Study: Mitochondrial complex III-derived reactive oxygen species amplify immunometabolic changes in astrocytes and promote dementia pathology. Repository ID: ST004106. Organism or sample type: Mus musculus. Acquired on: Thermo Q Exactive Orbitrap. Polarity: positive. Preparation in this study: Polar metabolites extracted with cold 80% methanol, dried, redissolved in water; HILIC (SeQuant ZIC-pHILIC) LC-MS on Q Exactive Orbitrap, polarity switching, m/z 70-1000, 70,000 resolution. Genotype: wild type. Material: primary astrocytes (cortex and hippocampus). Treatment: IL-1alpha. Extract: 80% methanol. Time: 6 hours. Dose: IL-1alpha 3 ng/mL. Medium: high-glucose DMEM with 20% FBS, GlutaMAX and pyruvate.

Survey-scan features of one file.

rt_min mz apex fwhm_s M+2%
10.52 294.987 1.3e5 11 -
10.52 142.050 1.3e5 27 -
10.52 146.165 1.2e5 11 -
10.54 723.050 1.8e5 14 -
10.54 760.582 1.4e5 9 -
10.54 151.047 1.2e5 6 -
10.54 246.976 1.1e5 17 -
10.54 102.078 1.0e5 12 -
10.54 332.095 6.6e4 11 -
10.56 82.065 5.6e4 15 -
10.58 185.032 3.7e5 11 -
10.58 147.060 3.5e5 14 -
10.58 152.983 3.3e5 21 -
10.58 86.060 2.8e5 9 -
10.58 87.044 2.4e5 7 -
10.58 130.031 1.6e5 12 -
10.58 333.085 1.3e5 15 -
10.58 130.067 1.2e5 4 -
10.58 130.069 1.1e5 9 -
10.58 654.071 4.3e4 8 -
10.58 102.067 4.2e4 7 -
10.60 323.180 3.8e5 12 -
10.60 233.113 1.6e5 6 -
10.60 130.036 1.4e5 14 -
10.60 201.015 1.3e5 11 -
10.62 445.053 2.1e5 6 -
10.62 184.030 1.8e5 48 -
10.62 505.047 1.6e5 6 -
10.62 294.117 1.3e5 8 -
10.62 452.043 1.3e5 6 -
10.62 418.192 9.0e4 5 -
10.62 608.056 7.2e4 18 -
10.62 79.671 5.2e4 23 -
10.62 557.052 4.9e4 11 -
10.62 821.067 3.6e4 11 -
10.62 291.926 3.1e4 7 -
10.64 131.056 7.6e4 13 -
10.64 116.143 5.9e4 12 -
10.64 151.086 5.3e4 6 -
10.64 215.157 5.2e4 10 -
